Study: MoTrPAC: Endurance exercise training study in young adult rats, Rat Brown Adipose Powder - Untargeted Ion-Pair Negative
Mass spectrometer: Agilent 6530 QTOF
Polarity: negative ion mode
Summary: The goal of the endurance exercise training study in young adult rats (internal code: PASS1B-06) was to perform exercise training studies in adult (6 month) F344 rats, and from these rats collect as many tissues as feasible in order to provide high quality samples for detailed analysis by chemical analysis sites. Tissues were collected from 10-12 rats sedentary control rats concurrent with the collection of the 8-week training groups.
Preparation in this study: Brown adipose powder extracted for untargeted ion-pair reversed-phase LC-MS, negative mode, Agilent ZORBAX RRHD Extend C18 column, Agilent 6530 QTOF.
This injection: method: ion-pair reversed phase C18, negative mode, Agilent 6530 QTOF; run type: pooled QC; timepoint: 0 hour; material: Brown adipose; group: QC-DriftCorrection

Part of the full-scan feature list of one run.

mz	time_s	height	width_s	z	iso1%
316.922	635	4.2e3	9	-	-
401.898	635	3.8e3	8	-	-
549.952	635	3.5e3	13	-	-
1056.947	635	3.5e3	10	-	-
628.932	635	2.9e3	14	-	-
955.975	635	2.8e3	4	-	-
697.925	635	2.8e3	12	1	24
543.965	635	2.6e3	33	-	-
509.071	635	2.4e3	5	-	-
589.920	635	2.4e3	9	-	-
889.862	635	2.2e3	9	-	-
634.930	636	8.5e3	9	1	15
719.906	636	7.2e3	10	1	17
804.884	636	4.2e3	8	1	25
1078.930	636	3.0e3	8	1	36
528.102	636	2.3e3	4	-	-
411.149	637	2.5e3	5	-	-
347.149	638	6.1e3	5	1	28
1173.949	638	4.8e3	6	1	33
877.923	638	4.2e3	6	1	23
1167.946	638	2.6e3	5	-	-
1106.958	638	2.5e3	5	-	-
1129.986	639	1.1e4	6	1	34
1151.967	639	8.4e3	6	1	36
792.945	639	7.7e3	6	1	25
679.969	639	4.4e3	7	1	17
701.950	639	4.3e3	6	1	24
786.928	639	3.0e3	6	1	30
1123.988	639	3.0e3	6	1	47
1145.970	640	2.7e3	5	-	-
1195.933	640	2.6e3	6	-	-
616.977	640	2.2e3	5	-	-
708.123	641	8.7e3	5	1	19
771.119	641	6.6e3	5	1	29
793.100	641	4.9e3	5	-	-
832.101	641	3.6e3	7	1	32
878.077	641	2.3e3	5	-	-
1057.154	643	2.3e3	9	1	43
977.089	643	2.3e3	8	1	40
1035.172	644	6.3e3	8	1	45
593.020	644	3.9e3	5	1	21
828.113	644	3.4e3	7	1	47
1061.064	644	3.1e3	9	1	34
885.093	645	3.8e3	8	1	40
909.663	645	2.4e3	4	1	37
882.116	645	2.4e3	6	1	44
976.086	646	6.4e3	8	-	-
621.038	647	5.9e3	9	1	26
418.111	648	4.0e3	7	-	-
146.966	649	7.8e3	8	-	-
638.031	649	6.5e3	6	1	23
482.961	650	1.2e4	26	-	-
782.134	650	6.1e3	8	1	39
504.942	650	3.5e3	9	-	-
804.885	651	2.9e3	7	-	-
634.930	652	4.9e3	8	-	-
417.120	652	3.1e3	6	-	-
766.066	653	7.2e3	5	1	20
719.907	653	4.4e3	9	-	-
755.074	653	3.2e3	6	1	30
728.152	654	1.0e4	7	1	31
621.895	654	5.0e3	9	-	-
1100.911	654	3.2e3	7	1	39
776.110	654	2.9e3	7	1	40
697.925	654	2.4e3	10	-	-
624.905	655	4.9e3	20	-	-
1094.896	655	3.2e3	14	1	34
989.957	655	2.7e3	14	-	-
713.168	655	2.2e3	5	1	61
628.913	656	4.1e3	17	-	-
549.952	656	3.4e3	18	1	20
1090.885	656	2.6e3	13	1	37
1072.913	657	7.1e3	11	1	38
561.908	657	4.9e3	11	1	24
1028.981	657	2.3e3	14	1	40
521.007	658	5.5e3	9	-	-
1042.948	658	3.6e3	6	1	35
1035.469	658	2.6e3	7	-	-
1028.004	658	2.6e3	7	-	-
607.934	658	2.3e3	12	1	36
605.914	658	2.2e3	11	-	-
1068.903	659	7.7e3	10	1	43
771.947	659	4.3e3	6	1	19
1159.042	659	3.2e3	7	1	31
625.939	659	2.8e3	16	-	-
623.924	659	2.4e3	15	-	-
590.931	660	7.4e3	8	-	-
835.040	660	5.2e3	7	1	36
576.910	660	2.4e3	10	-	-
532.445	660	2.2e3	9	-	-
528.973	661	9.6e3	15	1	35
618.922	661	3.6e3	9	-	-
1057.949	662	6.4e3	13	1	35
621.900	663	1.1e4	8	-	-
1078.928	663	8.0e3	10	1	34
1087.877	663	6.9e3	10	1	43
748.115	663	5.2e3	6	1	31
739.203	663	4.3e3	16	1	39
643.879	664	3.8e3	11	1	23
1100.911	664	3.4e3	10	1	38
